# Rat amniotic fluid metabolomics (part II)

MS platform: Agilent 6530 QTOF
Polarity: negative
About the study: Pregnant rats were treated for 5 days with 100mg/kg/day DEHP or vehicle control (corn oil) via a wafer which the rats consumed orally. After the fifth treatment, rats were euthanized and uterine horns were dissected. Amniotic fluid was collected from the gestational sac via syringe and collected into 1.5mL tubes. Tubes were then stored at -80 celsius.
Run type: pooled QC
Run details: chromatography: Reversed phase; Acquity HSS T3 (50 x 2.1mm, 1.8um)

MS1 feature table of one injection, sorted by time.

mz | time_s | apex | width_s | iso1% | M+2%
232.916 | 361 | 1.6e3 | 50 | - | -
182.989 | 362 | 1.7e3 | 11 | - | -
747.884 | 363 | 3.8e3 | 5 | 92 | -
217.021 | 363 | 2.3e3 | 10 | - | -
753.394 | 365 | 3.6e3 | 9 | 49 | 14
140.986 | 366 | 4.1e3 | 225 | - | -
178.976 | 366 | 1.8e3 | 68 | - | -
215.008 | 367 | 6.5e3 | 4 | - | -
199.057 | 368 | 3.2e3 | 6 | 11 | -
189.028 | 368 | 1.9e3 | 5 | - | -
557.292 | 369 | 1.5e3 | 5 | 27 | -
161.046 | 370 | 2.0e3 | 161 | - | -
261.124 | 370 | 1.6e3 | 4 | - | -
194.046 | 372 | 6.6e3 | 6 | 16 | -
241.119 | 375 | 2.4e3 | 6 | - | -
827.370 | 376 | 4.5e3 | 4 | 43 | 14
430.983 | 376 | 1.5e3 | 5 | - | -
432.981 | 377 | 2.1e3 | 5 | - | -
215.016 | 377 | 2.7e3 | 6 | - | -
248.962 | 379 | 2.0e3 | 87 | - | -
131.071 | 381 | 1.0e4 | 6 | - | -
199.057 | 381 | 2.4e3 | 7 | - | -
429.117 | 381 | 2.1e3 | 6 | - | -
232.915 | 381 | 1.5e3 | 17 | - | -
397.106 | 382 | 1.5e3 | 7 | - | -
576.277 | 383 | 7.1e3 | 5 | 30 | 9
566.248 | 383 | 3.9e3 | 5 | 31 | 44
204.065 | 387 | 1.6e3 | 5 | - | -
215.021 | 388 | 2.7e3 | 3 | - | -
197.023 | 389 | 1.5e3 | 93 | - | -
253.047 | 390 | 2.6e3 | 5 | - | -
724.316 | 394 | 3.0e3 | 5 | 39 | 39
734.345 | 394 | 4.4e3 | 4 | 36 | 12
688.339 | 394 | 2.2e3 | 4 | 42 | -
179.055 | 394 | 1.8e3 | 85 | - | -
670.355 | 395 | 1.8e3 | 4 | 33 | -
381.111 | 395 | 1.8e3 | 6 | 26 | -
926.418 | 395 | 1.6e3 | 4 | 99 | -
226.018 | 396 | 7.5e3 | 7 | 15 | 7
413.122 | 396 | 3.2e3 | 6 | 26 | -
756.375 | 396 | 1.8e3 | 2 | - | -
755.385 | 397 | 3.8e3 | 6 | - | -
215.031 | 397 | 2.5e3 | 9 | - | -
762.320 | 398 | 3.7e3 | 5 | 41 | -
311.159 | 398 | 3.0e3 | 4 | 14 | -
301.129 | 398 | 1.5e3 | 5 | - | -
279.149 | 398 | 1.5e3 | 5 | - | -
279.146 | 398 | 1.6e3 | 5 | - | -
241.119 | 399 | 4.8e3 | 7 | 17 | -
283.083 | 400 | 3.6e3 | 6 | - | -
131.071 | 400 | 2.8e3 | 8 | - | -
248.962 | 402 | 2.2e3 | 41 | - | -
215.033 | 406 | 2.5e3 | 62 | - | -
729.390 | 407 | 4.7e3 | 4 | 34 | 9
174.056 | 409 | 3.3e3 | 11 | - | -
175.053 | 409 | 1.5e3 | 8 | - | -
232.916 | 413 | 1.8e3 | 28 | - | -
242.943 | 414 | 5.1e3 | 121 | - | -
383.229 | 419 | 2.1e3 | 6 | 23 | -
232.916 | 419 | 1.7e3 | 24 | - | -
138.019 | 420 | 2.0e3 | 6 | - | -
243.135 | 421 | 2.2e3 | 4 | - | -
376.151 | 421 | 2.9e3 | 4 | 23 | -
165.055 | 422 | 1.1e4 | 7 | 12 | -
161.047 | 422 | 1.7e3 | 6 | - | -
526.780 | 423 | 2.0e3 | 4 | 49 | -
232.995 | 425 | 6.4e3 | 7 | - | -
248.961 | 427 | 1.8e3 | 6 | - | -
180.973 | 428 | 3.0e3 | 173 | - | -
172.098 | 429 | 2.0e3 | 5 | 16 | -
172.097 | 430 | 2.1e3 | 6 | 16 | -
217.019 | 432 | 5.1e3 | 12 | 16 | -
310.931 | 434 | 2.0e3 | 172 | - | -
242.991 | 438 | 2.3e3 | 9 | - | -
282.991 | 442 | 1.8e3 | 4 | - | -
280.992 | 442 | 1.8e3 | 5 | - | -
242.947 | 443 | 4.6e3 | 3 | - | -
262.025 | 443 | 1.6e3 | 6 | - | -
749.362 | 443 | 6.1e3 | 4 | 85 | -
272.053 | 443 | 4.5e3 | 5 | 16 | -
413.122 | 444 | 5.6e3 | 5 | 26 | -
195.066 | 444 | 1.6e3 | 5 | - | -
435.104 | 444 | 1.5e3 | 5 | 22 | -
429.087 | 445 | 2.0e3 | 5 | - | -
403.094 | 445 | 1.9e3 | 5 | 21 | 30
444.246 | 445 | 1.9e3 | 4 | 26 | -
585.248 | 447 | 7.1e3 | 4 | 65 | -
151.040 | 447 | 3.8e3 | 7 | 14 | -
603.236 | 447 | 2.3e3 | 4 | 58 | -
164.035 | 448 | 2.2e3 | 7 | - | -
165.033 | 448 | 6.4e3 | 7 | 12 | -
229.017 | 450 | 3.6e3 | 8 | - | -
166.924 | 450 | 1.8e3 | 173 | - | -
275.104 | 451 | 4.8e3 | 5 | 20 | -
242.990 | 452 | 1.9e3 | 10 | - | -
248.962 | 452 | 1.8e3 | 21 | - | -
248.963 | 454 | 1.7e3 | 5 | - | -
248.968 | 457 | 1.6e3 | 4 | - | -
145.043 | 458 | 1.0e4 | 5 | 11 | -
181.015 | 458 | 1.7e3 | 6 | - | -
144.045 | 458 | 3.8e3 | 6 | - | -
242.944 | 460 | 5.3e3 | 63 | - | -
374.221 | 460 | 5.3e3 | 8 | - | -
376.219 | 461 | 1.8e3 | 8 | - | -
206.081 | 461 | 2.0e3 | 6 | - | -
206.083 | 462 | 1.9e3 | 7 | - | -
186.113 | 462 | 1.6e3 | 5 | - | -
583.272 | 463 | 4.6e3 | 5 | 35 | 10
485.252 | 465 | 1.6e3 | 4 | 32 | -
666.358 | 466 | 2.7e3 | 4 | 36 | -
232.916 | 468 | 1.9e3 | 57 | - | -
164.927 | 470 | 4.6e3 | 186 | - | -
217.024 | 473 | 1.5e3 | 4 | - | -
304.913 | 475 | 1.8e3 | 180 | - | -
245.093 | 476 | 1.7e3 | 5 | - | -
345.150 | 476 | 2.9e3 | 5 | 21 | -
215.033 | 476 | 1.9e3 | 20 | - | -
277.155 | 477 | 7.3e3 | 5 | 22 | -
179.052 | 477 | 1.8e3 | 8 | - | -
248.963 | 478 | 1.7e3 | 29 | - | -
197.023 | 478 | 1.5e3 | 25 | - | -
335.023 | 481 | 2.1e3 | 8 | 19 | -
102.957 | 483 | 3.0e3 | 123 | - | -
255.134 | 485 | 1.7e3 | 6 | - | -
518.335 | 487 | 2.0e3 | 4 | 26 | -
245.048 | 490 | 1.5e3 | 5 | - | -
256.956 | 490 | 1.5e3 | 11 | - | -
266.983 | 492 | 1.7e3 | 9 | - | -
201.112 | 492 | 1.5e3 | 5 | - | -
194.983 | 493 | 6.1e3 | 12 | - | -
815.380 | 493 | 2.6e3 | 4 | 46 | -
196.981 | 493 | 2.1e3 | 12 | - | -
281.042 | 495 | 2.8e3 | 6 | - | -
173.082 | 496 | 5.8e3 | 5 | 17 | -
245.027 | 497 | 2.3e3 | 3 | - | -
121.029 | 497 | 8.9e3 | 6 | 13 | -
189.016 | 497 | 6.8e3 | 7 | 10 | -
250.987 | 497 | 4.1e3 | 7 | - | -
178.985 | 497 | 3.8e3 | 5 | - | -
318.975 | 497 | 1.8e3 | 7 | - | -
265.047 | 498 | 1.7e3 | 5 | - | -
180.975 | 499 | 3.1e3 | 12 | - | -
547.774 | 501 | 8.2e3 | 4 | 65 | -
565.762 | 501 | 3.0e3 | 4 | 68 | -
171.066 | 501 | 1.9e3 | 8 | - | -
962.506 | 503 | 1.9e3 | 5 | 53 | -
215.032 | 503 | 1.7e3 | 9 | - | -
248.962 | 503 | 1.6e3 | 10 | - | -
201.022 | 504 | 5.7e3 | 23 | - | -
174.056 | 504 | 4.6e3 | 5 | - | -
130.067 | 504 | 1.7e3 | 6 | - | -
310.931 | 504 | 1.6e3 | 11 | - | -
242.044 | 504 | 1.8e3 | 6 | - | -
232.914 | 505 | 1.5e3 | 9 | - | -
175.054 | 506 | 2.2e3 | 6 | - | -
481.109 | 508 | 8.6e3 | 4 | 27 | -
471.081 | 508 | 3.5e3 | 3 | - | -
544.084 | 508 | 1.7e3 | 4 | - | -
549.097 | 508 | 1.7e3 | 3 | - | -
781.242 | 508 | 7.8e3 | 9 | 42 | -
405.091 | 508 | 4.6e3 | 10 | 23 | -
844.219 | 508 | 2.3e3 | 8 | 37 | -
775.228 | 510 | 9.7e3 | 6 | - | -
391.140 | 510 | 5.0e3 | 6 | 26 | 7
894.312 | 510 | 3.6e3 | 5 | 107 | -
693.612 | 510 | 3.0e3 | 3 | - | -
347.305 | 510 | 1.6e3 | 6 | - | -
507.973 | 510 | 3.1e3 | 4 | 17 | 30
283.134 | 510 | 2.5e3 | 7 | - | -
831.230 | 510 | 2.3e3 | 5 | - | -
143.086 | 510 | 2.1e3 | 5 | - | -
443.108 | 510 | 2.0e3 | 6 | 29 | -
777.232 | 510 | 1.6e3 | 6 | 49 | -
710.248 | 510 | 1.5e3 | 5 | 108 | -
816.141 | 511 | 5.7e3 | 5 | 52 | 72
505.976 | 511 | 2.6e3 | 4 | 31 | -
445.060 | 511 | 2.3e3 | 5 | - | -
755.247 | 511 | 1.8e3 | 4 | 49 | 15
779.245 | 511 | 1.5e3 | 6 | - | -
239.144 | 511 | 5.6e3 | 6 | - | -
776.231 | 512 | 4.6e3 | 6 | - | -
441.122 | 512 | 2.1e3 | 9 | 29 | -
744.245 | 512 | 1.6e3 | 5 | 63 | -
843.216 | 513 | 4.4e3 | 8 | - | -
771.217 | 513 | 2.6e3 | 9 | 42 | -
415.128 | 513 | 2.4e3 | 9 | - | -
465.066 | 513 | 2.8e3 | 10 | 20 | 38
543.080 | 514 | 4.5e3 | 5 | - | -
471.080 | 514 | 4.2e3 | 4 | 21 | 36
981.538 | 514 | 2.4e3 | 4 | 59 | 23
549.093 | 514 | 1.5e3 | 5 | - | -
640.197 | 515 | 3.6e3 | 3 | 40 | -
611.069 | 515 | 1.5e3 | 5 | - | -
330.031 | 516 | 2.9e3 | 4 | 22 | 49
362.043 | 516 | 2.4e3 | 4 | 20 | -
204.066 | 516 | 2.0e3 | 5 | - | -
630.322 | 516 | 1.5e3 | 4 | 55 | -
137.025 | 519 | 1.6e3 | 20 | - | -
236.092 | 523 | 2.1e3 | 5 | 23 | -
215.033 | 523 | 1.7e3 | 20 | - | -
